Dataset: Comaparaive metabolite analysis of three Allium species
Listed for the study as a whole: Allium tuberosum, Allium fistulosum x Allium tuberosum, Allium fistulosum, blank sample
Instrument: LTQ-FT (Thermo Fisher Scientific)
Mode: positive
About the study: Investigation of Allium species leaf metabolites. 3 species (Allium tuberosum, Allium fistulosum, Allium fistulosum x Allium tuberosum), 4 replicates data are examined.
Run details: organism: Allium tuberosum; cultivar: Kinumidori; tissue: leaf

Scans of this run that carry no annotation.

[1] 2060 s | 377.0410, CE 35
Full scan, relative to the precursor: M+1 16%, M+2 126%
{307.970, 34.4} {308.964, 100.0}

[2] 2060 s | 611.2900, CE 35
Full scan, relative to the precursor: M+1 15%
{174.177, 1.7} {175.110, 1.8} {195.069, 14.8} {196.133, 7.0} {225.152, 2.0} {236.195, 4.3} {237.146, 3.6} {337.045, 2.1}
{365.338, 5.8} {366.304, 10.7} {368.173, 7.7} {369.178, 10.7} {370.223, 2.6} {381.332, 2.1} {397.197, 42.6} {398.226, 100.0}
{399.254, 20.1} {435.320, 3.4} {436.240, 6.2} {437.204, 12.6} {438.192, 3.0} {448.269, 49.8} {449.197, 90.2} {450.219, 18.7}
{578.234, 29.8} {579.309, 10.9} {592.162, 3.0} {593.277, 5.7}

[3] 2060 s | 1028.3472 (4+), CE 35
{733.147, 17.6} {789.518, 11.5} {790.175, 22.0} {799.045, 12.8} {848.413, 32.3} {891.784, 42.3} {892.592, 17.4} {900.272, 19.6}
{901.109, 14.9} {911.489, 12.2} {949.394, 17.8} {950.756, 79.0} {951.621, 20.3} {998.699, 38.1} {1007.404, 24.5} {1008.177, 33.5}
{1056.940, 12.4} {1104.420, 46.0} {1105.322, 20.6} {1106.551, 22.8} {1135.337, 54.7} {1155.018, 36.7} {1163.521, 71.7} {1164.339, 32.8}
{1191.352, 24.0} {1206.736, 34.6} {1207.676, 42.6} {1256.931, 100.0}

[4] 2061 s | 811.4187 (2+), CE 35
{308.165, 2.4} {456.203, 1.9} {555.321, 1.8} {665.881, 7.1} {666.552, 6.0} {680.081, 45.9} {681.062, 6.9} {722.593, 12.2}
{723.518, 2.3} {727.726, 3.6} {736.613, 100.0} {737.515, 11.9} {788.150, 17.4} {789.158, 4.1} {793.213, 8.1} {794.063, 4.1}
{801.314, 1.6} {802.032, 4.9} {994.499, 4.2} {995.503, 1.9} {1065.471, 7.5} {1066.447, 3.4} {1164.555, 15.2} {1165.566, 8.9}
{1166.627, 3.0} {1221.601, 7.2} {1222.628, 4.5} {1223.695, 1.6}

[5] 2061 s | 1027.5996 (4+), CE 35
{723.595, 27.2} {733.525, 29.6} {808.944, 22.0} {864.418, 30.4} {891.729, 52.6} {892.624, 24.5} {910.997, 35.5} {950.439, 44.8}
{951.093, 93.4} {951.804, 28.9} {966.368, 21.5} {995.699, 22.2} {998.399, 25.8} {1005.076, 23.9} {1008.128, 24.5} {1104.527, 30.3}
{1135.126, 76.9} {1136.050, 23.1} {1146.069, 38.9} {1154.259, 27.4} {1155.591, 25.9} {1163.367, 83.5} {1181.687, 33.3} {1190.632, 29.7}
{1206.944, 47.1} {1248.011, 25.3} {1256.259, 100.0} {1257.159, 53.1}

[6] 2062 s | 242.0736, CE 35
{96.967, 4.3} {104.997, 12.8} {107.109, 5.3} {157.111, 6.3} {166.044, 14.2} {166.981, 7.1} {168.954, 11.5} {171.117, 11.5}
{177.090, 21.6} {179.984, 8.5} {181.992, 5.4} {184.077, 3.0} {185.062, 2.8} {196.168, 2.8} {197.180, 20.3} {198.836, 3.4}
{200.117, 21.7} {200.999, 54.4} {204.074, 27.8} {204.877, 8.3} {210.853, 9.8} {214.266, 6.9} {219.211, 36.9} {223.195, 3.5}
{224.137, 100.0} {225.068, 5.2} {227.046, 5.7} {230.748, 10.4}

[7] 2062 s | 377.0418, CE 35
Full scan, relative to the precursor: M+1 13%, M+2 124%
{308.035, 33.1} {309.019, 100.0}

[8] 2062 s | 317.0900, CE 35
{95.063, 1.4} {133.101, 1.7} {135.129, 1.3} {137.171, 1.6} {219.133, 1.2} {221.222, 1.2} {233.175, 2.3} {237.274, 1.2}
{239.287, 1.9} {245.305, 3.4} {251.078, 2.5} {262.276, 5.6} {263.240, 4.1} {268.230, 1.3} {280.219, 61.4} {281.329, 14.4}
{298.231, 100.0} {299.300, 22.3}

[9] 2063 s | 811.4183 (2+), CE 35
{308.263, 2.8} {439.213, 1.8} {456.281, 2.1} {665.857, 7.7} {666.627, 5.2} {671.364, 2.2} {680.094, 46.7} {680.990, 9.4}
{722.640, 10.3} {723.504, 3.2} {727.669, 4.6} {728.570, 2.6} {736.609, 100.0} {737.560, 14.8} {787.868, 10.4} {788.664, 9.0}
{793.169, 7.5} {794.073, 3.3} {801.827, 7.2} {994.453, 4.2} {995.509, 2.2} {1065.433, 6.7} {1066.513, 3.6} {1164.535, 15.8}
{1165.570, 9.9} {1166.580, 3.2} {1221.668, 6.9} {1222.621, 3.4}

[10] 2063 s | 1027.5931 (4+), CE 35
{719.427, 20.6} {789.567, 29.0} {798.172, 23.2} {848.066, 36.2} {864.499, 69.0} {865.361, 44.0} {878.143, 45.9} {887.629, 21.6}
{915.305, 20.4} {942.416, 20.0} {950.703, 60.6} {951.516, 56.5} {980.461, 33.3} {1007.688, 23.5} {1009.928, 38.5} {1057.925, 39.7}
{1104.061, 100.0} {1105.124, 29.4} {1138.982, 27.5} {1154.547, 28.8} {1163.275, 66.6} {1163.979, 36.8} {1206.902, 39.3} {1256.338, 45.9}
{1257.303, 69.4} {1258.236, 45.8} {1356.802, 36.6} {1531.149, 26.3}

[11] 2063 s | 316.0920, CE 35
{95.110, 1.5} {97.034, 1.1} {123.155, 2.9} {151.130, 1.4} {221.251, 1.5} {237.287, 1.5} {239.234, 1.9} {268.273, 1.8}
{280.234, 66.7} {298.313, 100.0}

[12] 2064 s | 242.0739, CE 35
{73.988, 11.0} {102.011, 34.5} {132.150, 10.6} {138.118, 17.4} {143.160, 15.5} {167.176, 14.6} {169.147, 24.4} {175.978, 44.6}
{180.170, 18.2} {186.139, 9.4} {189.163, 8.6} {197.171, 61.1} {198.138, 44.5} {199.176, 26.2} {201.110, 100.0} {204.086, 32.4}
{204.988, 24.0} {206.037, 55.0} {207.069, 8.2} {211.048, 11.8} {213.142, 65.9} {214.122, 27.4} {219.097, 23.0} {223.183, 46.8}
{224.226, 96.3} {225.111, 46.9} {226.208, 12.4} {227.206, 24.2}

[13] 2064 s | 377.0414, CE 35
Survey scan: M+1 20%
{307.928, 31.0} {308.969, 100.0}

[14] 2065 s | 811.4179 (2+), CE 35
{308.226, 3.3} {439.231, 2.1} {456.243, 2.2} {666.064, 13.3} {666.966, 2.4} {671.389, 2.0} {680.111, 51.5} {681.028, 10.6}
{722.639, 11.8} {723.667, 4.2} {727.577, 3.6} {728.384, 2.8} {736.569, 100.0} {737.510, 20.7} {788.146, 18.5} {788.911, 4.4}
{793.177, 5.7} {794.058, 6.9} {801.724, 5.7} {994.441, 3.9} {1065.515, 8.7} {1066.555, 3.9} {1164.541, 15.3} {1165.564, 10.3}
{1166.579, 3.0} {1221.629, 8.2} {1222.598, 5.2} {1223.651, 2.0}

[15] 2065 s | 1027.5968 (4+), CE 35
{521.197, 23.2} {617.310, 22.4} {718.561, 36.7} {724.670, 27.4} {789.491, 22.5} {864.997, 44.4} {890.401, 26.6} {900.056, 22.4}
{940.183, 28.7} {965.751, 20.7} {997.921, 100.0} {998.825, 78.0} {1006.842, 22.0} {1007.674, 22.7} {1009.562, 25.1} {1075.114, 25.7}
{1154.613, 44.8} {1155.502, 59.8} {1160.700, 47.9} {1211.515, 37.9} {1232.347, 43.2} {1246.618, 24.7} {1248.119, 58.1} {1257.310, 33.1}
{1303.529, 34.9} {1331.557, 32.7} {1346.326, 30.4} {1356.816, 34.7}

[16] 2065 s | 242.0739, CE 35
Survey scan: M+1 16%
{71.028, 4.0} {73.061, 15.4} {96.926, 2.3} {124.902, 7.3} {135.076, 9.1} {137.176, 3.4} {139.907, 6.0} {145.928, 9.6}
{154.057, 2.3} {166.157, 5.2} {167.069, 3.0} {169.892, 3.2} {177.114, 2.9} {186.236, 22.0} {198.165, 19.9} {199.007, 14.8}
{200.980, 54.0} {204.059, 49.5} {204.982, 11.7} {205.971, 18.7} {207.132, 9.9} {210.064, 3.6} {211.255, 14.3} {214.116, 13.7}
{224.071, 100.0} {225.092, 45.0} {227.215, 16.6} {233.266, 19.9}

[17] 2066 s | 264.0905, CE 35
{181.106, 2.1} {218.109, 2.2} {219.110, 1.0} {235.946, 1.5} {246.222, 2.7} {249.057, 100.0} {251.089, 2.4} {259.985, 1.7}

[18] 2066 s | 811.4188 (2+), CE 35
{308.264, 2.2} {456.174, 2.0} {626.454, 1.4} {666.121, 11.6} {666.954, 2.3} {680.080, 44.9} {681.076, 7.8} {722.669, 11.4}
{723.456, 2.1} {727.611, 3.4} {728.396, 1.7} {736.584, 100.0} {737.498, 19.4} {788.141, 19.2} {788.966, 4.1} {792.876, 3.5}
{793.609, 6.4} {801.755, 6.1} {994.523, 3.4} {995.623, 2.1} {1065.487, 7.7} {1066.492, 4.4} {1164.567, 14.8} {1165.584, 9.8}
{1166.653, 2.9} {1221.517, 5.0} {1222.617, 5.1} {1223.559, 1.8}

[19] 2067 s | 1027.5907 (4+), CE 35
{412.219, 40.2} {509.421, 27.2} {733.625, 59.8} {778.499, 23.7} {835.165, 25.4} {864.907, 77.2} {908.826, 44.1} {914.249, 30.3}
{931.453, 40.6} {934.048, 28.3} {941.701, 64.7} {969.219, 73.8} {990.138, 94.1} {993.419, 100.0} {998.970, 31.8} {1009.454, 50.8}
{1010.569, 29.3} {1053.420, 21.7} {1061.908, 41.3} {1098.267, 66.9} {1164.458, 32.5} {1172.946, 35.6} {1202.669, 25.7} {1225.336, 21.7}
{1256.519, 30.6} {1348.986, 28.8} {1380.897, 48.2} {1496.538, 34.5}

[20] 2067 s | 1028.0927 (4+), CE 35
{669.884, 25.8} {789.817, 41.1} {848.022, 39.6} {870.497, 26.8} {891.743, 47.9} {900.297, 57.9} {938.145, 32.2} {951.002, 34.6}
{989.591, 97.5} {994.327, 28.4} {998.403, 49.8} {999.115, 69.1} {1000.657, 41.2} {1007.503, 47.8} {1083.622, 37.8} {1104.161, 76.5}
{1104.873, 74.5} {1133.626, 24.5} {1154.974, 51.4} {1163.213, 42.3} {1164.025, 52.1} {1179.379, 28.5} {1190.454, 54.2} {1207.108, 100.0}
{1256.728, 80.0} {1345.349, 28.4} {1347.803, 24.5} {1368.322, 32.8}

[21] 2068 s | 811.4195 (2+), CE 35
{308.181, 2.1} {538.451, 2.1} {666.075, 12.6} {666.989, 2.7} {680.127, 46.5} {681.013, 8.6} {722.399, 7.4} {723.042, 7.5}
{728.090, 4.6} {736.555, 100.0} {737.504, 20.6} {780.178, 2.2} {787.849, 7.2} {788.598, 10.8} {793.152, 7.1} {793.883, 4.0}
{794.635, 2.2} {801.836, 4.9} {994.386, 3.7} {995.488, 2.0} {1037.744, 2.0} {1065.477, 8.6} {1066.578, 4.1} {1164.605, 14.6}
{1165.532, 11.0} {1166.568, 3.0} {1221.521, 7.0} {1222.625, 5.0}

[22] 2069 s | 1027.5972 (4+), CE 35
{742.312, 30.4} {779.201, 20.9} {817.839, 22.0} {909.997, 20.3} {910.859, 25.8} {913.299, 43.7} {933.976, 100.0} {961.244, 28.0}
{962.342, 33.1} {965.969, 39.5} {970.169, 48.9} {972.618, 33.8} {987.737, 32.0} {998.443, 53.2} {999.151, 37.3} {1004.466, 25.0}
{1007.169, 22.2} {1107.039, 23.8} {1135.246, 23.1} {1154.306, 26.2} {1191.688, 29.2} {1210.085, 20.2} {1218.327, 27.8} {1232.186, 21.7}
{1236.224, 20.6} {1256.361, 24.6} {1268.824, 20.7} {1279.741, 22.6}

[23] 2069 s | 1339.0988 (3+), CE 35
{489.322, 3.7} {651.414, 2.7} {652.237, 15.8} {653.111, 5.3} {765.248, 9.7} {991.522, 3.4} {1044.045, 11.0} {1083.603, 2.9}
{1121.648, 9.2} {1175.817, 4.0} {1198.694, 5.5} {1308.516, 3.7} {1353.372, 11.3} {1354.298, 9.0} {1402.981, 21.6} {1403.664, 4.7}
{1468.411, 3.2} {1476.581, 93.5} {1477.671, 4.1} {1576.413, 2.6} {1615.756, 2.7} {1624.928, 61.2} {1625.570, 100.0} {1626.844, 5.1}
{1681.700, 14.0} {1763.548, 6.6} {1925.496, 2.6} {1980.206, 3.3}

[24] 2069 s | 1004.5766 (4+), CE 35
{489.137, 5.3} {544.359, 4.3} {652.029, 12.3} {710.152, 5.0} {765.014, 26.6} {809.352, 8.2} {885.319, 5.0} {894.513, 4.6}
{902.704, 6.6} {903.485, 4.1} {935.732, 12.9} {974.043, 5.1} {984.659, 36.0} {990.962, 8.2} {1044.303, 7.4} {1045.405, 4.5}
{1062.282, 5.7} {1064.307, 31.6} {1083.279, 17.0} {1084.090, 100.0} {1113.942, 19.0} {1121.479, 35.3} {1122.237, 4.5} {1175.818, 20.5}
{1176.712, 17.6} {1198.962, 27.3} {1446.403, 6.4} {1477.057, 3.9}

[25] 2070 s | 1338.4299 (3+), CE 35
{488.956, 5.8} {651.922, 10.3} {653.044, 6.6} {765.115, 12.7} {1044.216, 8.0} {1077.920, 2.1} {1121.745, 5.4} {1198.783, 2.3}
{1199.471, 1.8} {1203.732, 2.8} {1210.120, 2.9} {1308.390, 4.3} {1353.527, 8.3} {1403.520, 12.2} {1476.230, 15.6} {1476.879, 60.3}
{1477.955, 3.2} {1480.771, 1.8} {1533.383, 5.3} {1616.550, 1.7} {1624.790, 9.9} {1625.489, 100.0} {1627.589, 2.4} {1681.682, 7.4}
{1682.777, 2.4} {1763.284, 2.0} {1979.980, 1.5} {1981.076, 2.0}

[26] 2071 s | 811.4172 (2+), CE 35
{308.230, 6.6} {538.312, 3.0} {666.122, 21.5} {671.662, 2.8} {680.064, 73.7} {681.017, 14.5} {722.669, 20.2} {723.503, 3.9}
{727.735, 8.8} {728.737, 4.3} {736.395, 100.0} {737.050, 81.3} {737.988, 3.0} {788.110, 30.0} {789.168, 5.6} {792.823, 6.2}
{793.500, 8.2} {794.214, 7.2} {801.638, 11.3} {994.601, 6.2} {995.580, 3.1} {1065.485, 11.3} {1066.491, 7.1} {1164.634, 25.6}
{1165.516, 18.0} {1166.670, 2.9} {1221.489, 9.6} {1222.546, 7.9}

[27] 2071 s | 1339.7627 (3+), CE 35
{489.031, 4.8} {490.097, 2.2} {652.049, 14.2} {653.165, 2.7} {765.145, 11.7} {766.243, 4.4} {1044.132, 4.2} {1045.371, 3.8}
{1065.001, 1.8} {1084.261, 5.4} {1121.914, 7.4} {1170.598, 1.7} {1198.510, 2.3} {1199.270, 4.5} {1209.124, 1.7} {1403.575, 16.4}
{1476.666, 29.8} {1477.436, 42.1} {1478.254, 1.6} {1479.087, 2.7} {1533.638, 3.0} {1577.142, 2.1} {1625.309, 43.4} {1626.035, 100.0}
{1627.549, 3.1} {1681.827, 5.3} {1682.580, 8.6} {1763.988, 2.1}

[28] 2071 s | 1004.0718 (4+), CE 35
{489.129, 6.8} {652.018, 18.4} {653.152, 2.8} {765.110, 22.4} {837.791, 2.6} {853.637, 3.9} {902.575, 5.1} {935.632, 8.5}
{984.517, 57.1} {985.515, 5.0} {990.820, 8.0} {1044.222, 7.4} {1062.015, 4.5} {1064.339, 20.1} {1077.609, 3.8} {1083.707, 100.0}
{1084.602, 7.5} {1085.841, 3.6} {1113.544, 7.1} {1114.192, 6.3} {1121.555, 43.7} {1122.608, 3.9} {1170.135, 3.1} {1175.757, 21.3}
{1198.751, 11.1} {1308.531, 3.0} {1353.067, 4.8} {1353.792, 2.8}

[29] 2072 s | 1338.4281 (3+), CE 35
{652.113, 18.8} {653.241, 3.2} {765.174, 9.9} {766.071, 5.6} {910.827, 1.8} {1043.730, 2.7} {1044.468, 5.9} {1083.931, 4.4}
{1121.954, 4.3} {1198.930, 3.5} {1209.283, 4.7} {1309.379, 3.3} {1353.225, 10.3} {1354.374, 2.1} {1403.156, 20.1} {1476.251, 19.0}
{1476.860, 51.9} {1477.514, 11.8} {1533.257, 3.4} {1576.668, 2.8} {1616.629, 3.4} {1624.979, 35.3} {1625.588, 100.0} {1626.559, 4.2}
{1627.175, 3.0} {1681.925, 7.8} {1682.714, 1.9} {1763.387, 2.0}

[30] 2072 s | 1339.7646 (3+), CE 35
{489.153, 2.3} {652.045, 10.0} {653.126, 4.3} {765.096, 8.6} {766.136, 3.3} {1044.211, 3.8} {1045.130, 2.4} {1084.031, 1.3}
{1084.685, 1.5} {1121.874, 5.1} {1199.245, 3.1} {1209.291, 1.4} {1308.308, 1.5} {1309.534, 1.8} {1354.305, 1.9} {1402.935, 2.2}
{1403.930, 4.2} {1476.208, 3.5} {1477.185, 51.5} {1479.063, 1.1} {1533.514, 2.5} {1577.430, 1.5} {1624.805, 3.6} {1625.849, 100.0}
{1627.631, 1.3} {1628.430, 1.2} {1682.167, 7.6} {1682.929, 3.1}
